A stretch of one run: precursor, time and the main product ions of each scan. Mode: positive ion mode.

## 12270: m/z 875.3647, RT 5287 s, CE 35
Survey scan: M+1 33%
354.1191	28
505.4845	35
506.7565	28
554.2466	41
594.6627	87
630.7448	45
636.1351	45
711.6490	34
731.5089	34
745.2111	43
789.6564	76
814.4289	26
815.9011	23
838.6937	31
839.3657	48
842.3083	37
856.6915	100
857.8020	26

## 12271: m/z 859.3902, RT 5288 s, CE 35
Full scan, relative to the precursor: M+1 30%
440.3483	9
441.3319	100
442.3313	12
623.2720	10
703.6276	17
712.4819	13
721.4296	13
727.6044	25
729.2676	11
758.6929	17
784.3375	10
791.0908	18
808.4379	9
822.5120	10
826.4164	31
827.4075	27
840.9071	28
843.7031	15

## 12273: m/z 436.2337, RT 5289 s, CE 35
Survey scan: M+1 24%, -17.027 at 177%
136.1133	9
181.1352	9
203.0781	9
221.0435	10
231.0131	8
274.3238	22
282.8858	9
324.1733	10
333.0107	7
337.2894	16
359.7676	7
377.4329	12
388.0638	11
391.4525	11
404.3007	19
417.3253	15
418.3398	100
419.1544	13

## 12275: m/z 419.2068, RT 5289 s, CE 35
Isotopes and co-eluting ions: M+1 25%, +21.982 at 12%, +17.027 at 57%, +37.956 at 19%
150.9673	67
169.0542	25
186.9913	5
189.0738	10
207.2307	15
229.2460	5
230.9525	100
232.1412	7
247.2863	5
255.0261	29
307.1932	8
323.1642	9
345.3350	7
359.3025	10
360.2438	5
391.4073	8
401.2071	29
402.3242	21

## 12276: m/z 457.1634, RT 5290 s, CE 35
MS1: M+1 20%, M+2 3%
175.0388	15
189.2232	28
198.1168	33
204.2220	26
206.9753	26
208.1308	19
281.8604	18
301.0516	22
331.0837	20
343.4237	15
391.2896	16
393.7220	20
410.3121	50
411.4377	20
429.5212	16
434.1630	37
438.4609	30
439.4024	100

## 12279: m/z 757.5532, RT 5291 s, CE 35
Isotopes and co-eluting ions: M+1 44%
478.7311	12
497.5408	100
501.3524	94
527.6417	9
610.8610	13
614.3602	18
627.3582	9
665.5469	14
669.3915	9
679.0687	15
689.6535	9
697.2620	14
697.8638	14
713.6125	14
726.6822	9
738.7916	56
739.7806	44
740.5883	13

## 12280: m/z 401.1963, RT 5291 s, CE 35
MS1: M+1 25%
141.1276	38
153.0357	27
155.0728	63
168.9966	52
211.1595	38
215.1199	35
225.2025	37
229.1551	40
243.1779	53
263.1186	28
283.2167	45
303.1421	39
313.2673	95
317.1097	73
331.2608	44
339.2363	46
355.2477	46
383.1465	100

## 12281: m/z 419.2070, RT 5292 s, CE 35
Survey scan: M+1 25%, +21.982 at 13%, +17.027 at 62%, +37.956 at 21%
151.0091	69
152.0007	12
169.0704	33
189.1915	8
207.1951	16
230.9901	100
232.0274	14
243.1511	7
255.0690	31
256.1137	7
263.2037	7
273.2800	14
307.0971	10
323.3203	13
345.2785	9
359.3932	8
401.2984	26
402.3515	34

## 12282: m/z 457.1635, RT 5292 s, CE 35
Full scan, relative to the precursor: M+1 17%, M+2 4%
178.9463	18
211.0980	15
247.0336	31
258.1844	22
300.1543	18
325.3063	22
329.3938	17
359.4064	35
383.1376	23
396.1192	17
397.3517	20
401.2853	15
407.1842	23
413.3112	20
427.2956	50
435.3682	17
438.4040	100
439.2282	38

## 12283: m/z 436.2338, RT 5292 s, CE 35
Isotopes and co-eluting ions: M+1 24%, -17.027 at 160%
207.0948	3
257.0041	3
279.2291	3
334.3495	7
338.1797	6
349.2851	4
352.2992	8
353.2765	5
374.3951	3
377.3013	3
379.3950	4
383.2422	5
397.3594	3
401.4305	28
409.4466	7
419.1985	100
420.0564	45
428.2736	6

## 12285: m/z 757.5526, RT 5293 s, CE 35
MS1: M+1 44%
455.4876	21
479.3989	38
497.4746	100
501.5255	74
516.5675	10
523.2272	12
532.7192	18
573.5778	20
590.3754	13
614.5599	37
625.2778	14
658.7086	11
660.6623	15
703.2026	11
713.7968	10
715.1340	16
738.4739	49
739.4352	42

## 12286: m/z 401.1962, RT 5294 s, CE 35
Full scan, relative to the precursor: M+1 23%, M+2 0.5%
140.9927	46
155.0101	71
167.0343	29
169.0373	53
183.0671	30
211.1136	41
215.1166	37
225.0818	42
229.1334	40
243.1749	53
283.2207	46
303.1301	44
313.2529	100
317.1640	72
331.1475	44
339.2205	49
355.2470	43
383.1292	99

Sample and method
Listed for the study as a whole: Petroselinum crispum, blank sample
Instrument: LTQ-FT (Thermo Fisher Scientific)
Run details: organism: Petroselinum crispum; cultivar: Paramount; treatment: cultivation shelf grown, 34S labeled; tissue: root
Data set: LC-MS analysis of parsley
Repository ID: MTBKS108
